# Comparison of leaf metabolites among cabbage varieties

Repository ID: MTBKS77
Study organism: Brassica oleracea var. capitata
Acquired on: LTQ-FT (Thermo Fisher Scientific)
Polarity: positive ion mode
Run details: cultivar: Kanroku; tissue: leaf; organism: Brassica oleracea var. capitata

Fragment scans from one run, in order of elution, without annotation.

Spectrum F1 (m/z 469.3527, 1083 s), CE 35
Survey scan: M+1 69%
Strong (>25%) at m/z 451.148	339.182	449.375	370.226	436.762	422.911	332.334	349.061	235.064	454.209.
Weak (<25%) at m/z 405.125	454.937	431.315	368.799	433.383	412.851	353.393	461.087	280.272	438.332	308.239	292.909	425.153	329.267	261.725	310.376	371.802	265.326	409.386	347.855	397.251	400.330	406.307	257.258	330.062	373.249.

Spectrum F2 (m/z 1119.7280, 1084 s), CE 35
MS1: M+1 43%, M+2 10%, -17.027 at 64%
Strong (>25%) at m/z 1101.581	1071.213	702.487	777.491	1078.750	1091.593.
Weak (<25%) at m/z 857.222	1094.259	561.497.

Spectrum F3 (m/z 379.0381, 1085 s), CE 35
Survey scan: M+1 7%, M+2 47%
Strong (>25%) at m/z 310.955	309.984.

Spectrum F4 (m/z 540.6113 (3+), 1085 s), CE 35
Strong (>25%) at m/z 736.578	347.173	509.657	522.483	394.080	420.109	530.109	348.210	505.253	421.164	532.140	231.257	496.534	809.390	475.260	447.696	423.498	243.023	450.199.
Weak (<25%) at m/z 504.363	511.292	716.378	378.237	674.494	443.229	361.413	379.100	377.165	386.244	523.256.

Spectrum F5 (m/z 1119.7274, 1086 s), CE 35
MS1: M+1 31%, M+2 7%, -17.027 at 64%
Strong (>25%) at m/z 1101.758	953.366	1047.400.

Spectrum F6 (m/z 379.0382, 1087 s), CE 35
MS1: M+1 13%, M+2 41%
Strong (>25%) at m/z 310.967	309.963.

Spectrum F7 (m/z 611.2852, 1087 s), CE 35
Strong (>25%) at m/z 449.240	398.238	397.226	448.243	578.280.
Weak (<25%) at m/z 399.267	450.197	437.237	195.051	366.172	579.311	369.231	365.238	436.211	196.111	368.255	236.234	593.289	367.326	237.237	592.266.

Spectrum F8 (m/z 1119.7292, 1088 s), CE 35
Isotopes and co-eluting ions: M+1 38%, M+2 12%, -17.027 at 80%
Strong (>25%) at m/z 823.879	608.649	991.564	626.099.

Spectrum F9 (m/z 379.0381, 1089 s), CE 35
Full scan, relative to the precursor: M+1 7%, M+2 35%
Strong (>25%) at m/z 310.988	309.995.

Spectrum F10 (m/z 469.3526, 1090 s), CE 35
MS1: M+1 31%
Strong (>25%) at m/z 330.165	329.200	318.185	137.155	410.093	450.869	427.451	370.327	369.698	347.859	408.158	307.958	162.148	378.990	346.879	447.394.
Weak (<25%) at m/z 192.936	451.967	148.934	423.078	428.175	177.103	289.039	259.296	453.981	405.462	402.757	279.340	342.243	426.292	205.011	298.161	303.854	169.065	245.013	443.226.

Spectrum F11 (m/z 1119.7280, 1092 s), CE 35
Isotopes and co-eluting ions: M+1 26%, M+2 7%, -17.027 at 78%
Strong (>25%) at m/z 922.515	751.186.
Weak (<25%) at m/z 682.628.

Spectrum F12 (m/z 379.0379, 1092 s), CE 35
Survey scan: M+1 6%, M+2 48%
Strong (>25%) at m/z 310.957	309.982.

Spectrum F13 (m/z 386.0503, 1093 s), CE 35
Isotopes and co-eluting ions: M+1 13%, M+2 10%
Strong (>25%) at m/z 256.964.
Weak (<25%) at m/z 311.062	209.055	240.028.

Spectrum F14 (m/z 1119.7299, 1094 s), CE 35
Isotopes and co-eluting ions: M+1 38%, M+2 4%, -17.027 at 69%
Strong (>25%) at m/z 1006.773	1038.989	764.797	1092.292.
Weak (<25%) at m/z 1100.931.

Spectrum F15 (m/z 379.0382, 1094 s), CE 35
Strong (>25%) at m/z 310.965	310.032.

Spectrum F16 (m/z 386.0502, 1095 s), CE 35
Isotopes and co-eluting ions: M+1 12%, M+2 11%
Strong (>25%) at m/z 257.012.
Weak (<25%) at m/z 311.026	209.017	239.966	326.175.

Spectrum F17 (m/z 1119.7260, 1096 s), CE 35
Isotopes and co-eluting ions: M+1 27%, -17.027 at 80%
Strong (>25%) at m/z 408.226	619.090	909.279.
Weak (<25%) at m/z 847.829.

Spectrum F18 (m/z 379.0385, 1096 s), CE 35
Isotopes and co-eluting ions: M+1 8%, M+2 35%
Strong (>25%) at m/z 311.007	310.009.

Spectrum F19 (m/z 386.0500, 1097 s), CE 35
Strong (>25%) at m/z 257.075.
Weak (<25%) at m/z 208.944	310.934	326.175	240.020.

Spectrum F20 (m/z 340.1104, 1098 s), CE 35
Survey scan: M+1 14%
Strong (>25%) at m/z 148.111	147.049.
Weak (<25%) at m/z 322.120.

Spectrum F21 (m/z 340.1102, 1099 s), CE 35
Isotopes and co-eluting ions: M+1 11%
Strong (>25%) at m/z 148.050	147.058.

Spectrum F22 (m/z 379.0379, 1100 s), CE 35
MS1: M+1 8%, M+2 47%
Strong (>25%) at m/z 310.950	309.968.

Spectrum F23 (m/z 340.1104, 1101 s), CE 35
Strong (>25%) at m/z 148.116	147.143.
Weak (<25%) at m/z 322.127	119.057	266.283	297.091.

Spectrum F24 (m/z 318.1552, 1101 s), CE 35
Strong (>25%) at m/z 175.122	300.146	301.223	158.155	144.161	258.125.
Weak (<25%) at m/z 157.168	201.136	240.201	259.198	139.171	239.180.

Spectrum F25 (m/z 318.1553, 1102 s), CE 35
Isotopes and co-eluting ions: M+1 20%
Strong (>25%) at m/z 175.125	300.160	301.220	158.137	144.051	258.092.
Weak (<25%) at m/z 157.165	201.225	240.167	239.139.

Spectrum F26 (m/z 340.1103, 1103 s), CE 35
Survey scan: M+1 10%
Strong (>25%) at m/z 322.188	147.153	299.278	324.077.
Weak (<25%) at m/z 210.960	294.165	321.264	312.352	137.132	145.183	245.238	210.111	280.172	302.344	295.028	248.980	284.248	199.200	324.749	144.031	335.011	325.356	266.184.

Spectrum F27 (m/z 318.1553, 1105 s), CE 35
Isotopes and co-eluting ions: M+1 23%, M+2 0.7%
Strong (>25%) at m/z 300.168	175.104	301.187	158.117	258.173	144.125.
Weak (<25%) at m/z 157.192	201.196	283.090	240.258.

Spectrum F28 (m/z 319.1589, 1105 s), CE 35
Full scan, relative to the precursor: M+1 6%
Strong (>25%) at m/z 301.157	175.140	300.153	158.168	302.237	144.090	176.169.
Weak (<25%) at m/z 157.194	258.094	259.156	145.081	201.188	240.272.

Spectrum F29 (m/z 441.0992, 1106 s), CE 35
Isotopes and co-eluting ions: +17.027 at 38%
Strong (>25%) at m/z 343.855	326.218	423.064	193.076.
Weak (<25%) at m/z 426.341	334.665	397.248	421.907	423.914	352.893	355.211	377.265	235.234	405.177	393.140	214.956	409.846	341.288	400.115	394.977	385.089	182.181	217.197	279.314	298.285.

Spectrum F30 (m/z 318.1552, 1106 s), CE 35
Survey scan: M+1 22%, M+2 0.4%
Strong (>25%) at m/z 175.155	300.129	301.186	158.068	144.111	258.235.
Weak (<25%) at m/z 157.095	240.187	259.193.

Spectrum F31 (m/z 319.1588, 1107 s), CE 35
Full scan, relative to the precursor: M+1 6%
Strong (>25%) at m/z 301.129	175.135	158.122	300.188	302.203	176.154.
Weak (<25%) at m/z 144.124	157.150	258.087	259.125	159.190	145.190	201.115	240.195	284.136.

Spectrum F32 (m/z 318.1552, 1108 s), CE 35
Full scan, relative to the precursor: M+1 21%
Strong (>25%) at m/z 300.267	175.156	301.262	158.184	144.180	258.206.
Weak (<25%) at m/z 157.164	201.216	259.193	239.214	240.146.

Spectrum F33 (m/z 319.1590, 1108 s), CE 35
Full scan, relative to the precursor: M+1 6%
Strong (>25%) at m/z 301.181	175.119	302.281	158.158	300.207	176.150.
Weak (<25%) at m/z 144.114	259.137	159.129	157.164	145.166	258.136	240.153	201.162.

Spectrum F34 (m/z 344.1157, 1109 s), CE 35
Strong (>25%) at m/z 182.079.
Weak (<25%) at m/z 298.232.

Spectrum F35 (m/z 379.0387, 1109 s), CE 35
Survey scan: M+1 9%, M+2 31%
Strong (>25%) at m/z 310.956	310.001.

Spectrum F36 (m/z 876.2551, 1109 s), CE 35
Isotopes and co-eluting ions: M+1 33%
Strong (>25%) at m/z 530.953	369.039.
Weak (<25%) at m/z 351.101	652.017.

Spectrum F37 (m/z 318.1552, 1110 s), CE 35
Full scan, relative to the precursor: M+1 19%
Strong (>25%) at m/z 300.167	175.164	301.128	158.204	258.204	144.174.
Weak (<25%) at m/z 157.180	239.157	201.201	240.079.

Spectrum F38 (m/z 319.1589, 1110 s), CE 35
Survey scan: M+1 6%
Strong (>25%) at m/z 301.161	175.128	158.160	300.193	302.170	176.156	144.103.
Weak (<25%) at m/z 157.171	258.094	259.144	145.057	201.228	240.242.

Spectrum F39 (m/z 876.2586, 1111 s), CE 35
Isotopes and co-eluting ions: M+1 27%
Strong (>25%) at m/z 530.919	369.226.
Weak (<25%) at m/z 351.155	651.965.

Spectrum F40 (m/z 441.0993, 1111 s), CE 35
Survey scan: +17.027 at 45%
Strong (>25%) at m/z 395.034	343.988	326.349.
Weak (<25%) at m/z 423.292	367.021	377.265	422.151	397.093	261.134	192.954	317.796	424.045	431.394	416.906	252.015	343.324	425.146	279.285	349.062	293.191	225.187	380.963	406.241	246.113	426.305	280.270	231.243.
